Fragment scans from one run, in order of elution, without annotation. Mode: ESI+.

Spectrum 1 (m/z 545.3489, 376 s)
527.292 999
184.032 815
185.037 173
485.155 136
483.965 84
528.332 77
509.302 60
292.101 46
526.306 46
424.332 39

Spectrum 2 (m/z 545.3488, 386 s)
183.990 999
527.249 737
526.278 379
184.962 159

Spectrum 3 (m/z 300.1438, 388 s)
283.237 999
264.237 357
259.279 180
284.107 173
200.195 160
162.188 154
182.197 142
240.263 136
205.158 130
265.093 121

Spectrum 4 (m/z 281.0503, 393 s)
263.296 999
207.083 638
245.270 357
206.050 237
264.292 174
235.196 134
237.160 118
265.164 113
125.164 95
150.873 78

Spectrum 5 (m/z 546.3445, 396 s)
184.073 999
185.077 365
186.078 233
546.346 82
104.107 52
528.336 38
133.086 37
291.232 27

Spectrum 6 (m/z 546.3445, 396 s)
528.303 999
529.302 944
184.005 821
185.012 318
527.312 249
186.091 194
485.259 49
526.308 31
403.296 30
486.272 27

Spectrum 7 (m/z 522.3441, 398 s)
504.261 999
183.987 794
184.995 340
185.990 225
503.285 173
502.318 35

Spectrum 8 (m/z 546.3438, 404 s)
528.300 999
527.318 754
184.035 312
529.306 288
185.023 124
526.451 49
186.023 46
485.206 27

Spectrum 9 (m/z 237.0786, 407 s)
219.067 999
103.995 270
191.125 191
163.063 134
177.119 105
201.204 95
209.122 80
171.035 64
194.963 58
179.081 55

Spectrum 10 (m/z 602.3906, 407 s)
544.232 999
542.279 204
593.950 106
585.309 105
584.334 53
502.910 46
517.247 32
541.172 27
543.229 26
570.291 26

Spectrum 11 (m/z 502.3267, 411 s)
502.320 999
443.262 409
484.296 195
361.287 111
485.350 61
441.297 11

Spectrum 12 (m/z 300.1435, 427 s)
282.073 999
283.127 744
258.964 303
263.975 299
187.014 219
200.135 216
265.174 198
257.244 186
239.094 159
240.046 130

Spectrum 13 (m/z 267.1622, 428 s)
249.135 999
168.994 398
231.098 344
123.044 206
209.039 196
207.106 154
211.116 151
179.065 136
193.052 133
225.059 107

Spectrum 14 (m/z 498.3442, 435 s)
480.329 999
184.038 848
185.023 381
479.380 271
186.040 235
478.356 39

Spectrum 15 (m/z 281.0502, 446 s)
263.241 999
207.084 276
245.207 232
206.242 178
221.136 149
150.048 117
240.238 115
205.193 112
151.002 91
111.025 87

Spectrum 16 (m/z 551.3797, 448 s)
492.307 999
146.982 971
346.333 537
551.381 215
368.315 53

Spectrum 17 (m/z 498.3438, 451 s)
184.073 999
104.107 428
185.077 404
186.078 285
498.345 175
105.110 154
480.335 84
315.279 20

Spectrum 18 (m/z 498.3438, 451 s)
480.335 999
479.351 539
184.054 292
185.075 111
104.035 80
186.055 72
478.361 44
105.074 36

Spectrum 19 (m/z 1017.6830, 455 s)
184.073 999
496.339 267
104.107 156
522.355 63
478.329 47
125.000 31

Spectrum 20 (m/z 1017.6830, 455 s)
496.291 999
522.274 968
625.373 322
478.293 185
504.272 125
510.290 75
679.269 56
536.285 51
958.671 23

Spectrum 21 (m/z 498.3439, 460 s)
480.275 999
184.022 174
479.307 115
184.991 83
186.001 57
104.054 52
478.311 39
105.046 27

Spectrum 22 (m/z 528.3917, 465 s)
184.073 999
104.107 433
528.396 361
510.381 102
345.329 25

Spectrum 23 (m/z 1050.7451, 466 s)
184.073 999
529.399 594
522.355 592
104.107 577
511.388 100
504.345 92
258.110 34
125.000 28

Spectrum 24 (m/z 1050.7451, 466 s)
522.279 999
529.293 969
625.338 260
632.435 251
511.330 159
504.284 153
543.323 65
536.277 57
523.331 24

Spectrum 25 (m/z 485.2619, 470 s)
485.266 999
146.919 259
339.288 252
441.264 118
361.279 95
340.366 43
467.372 38
362.266 18
442.323 14
468.406 12

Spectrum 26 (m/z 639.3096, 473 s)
583.248 999
527.186 278
582.245 226
639.311 171
526.184 132
394.089 75
395.091 62
393.086 47
338.027 31
337.023 28

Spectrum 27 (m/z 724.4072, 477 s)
638.304 999
659.130 391
637.260 388
707.438 130
677.770 97
706.554 88
544.220 79
624.367 71
532.558 64
491.310 63

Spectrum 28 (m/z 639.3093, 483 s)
583.248 999
527.185 261
582.245 210
639.311 170
526.184 118
394.089 74
395.091 73
393.086 46
338.026 31
337.024 22

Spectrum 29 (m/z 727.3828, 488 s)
669.330 999
727.383 430
613.268 330
369.182 85
278.975 29
695.257 27
313.355 27
658.087 27
469.079 25
444.817 25

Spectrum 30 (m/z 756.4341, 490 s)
669.331 999
613.268 479
756.433 135
369.182 91
557.203 73
184.074 59
469.096 38
391.430 32
439.775 31
198.865 31

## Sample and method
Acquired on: LTQ Velos ETD
Run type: pooled QC
Method: LC-MS/MS lipidomics positive mode
Data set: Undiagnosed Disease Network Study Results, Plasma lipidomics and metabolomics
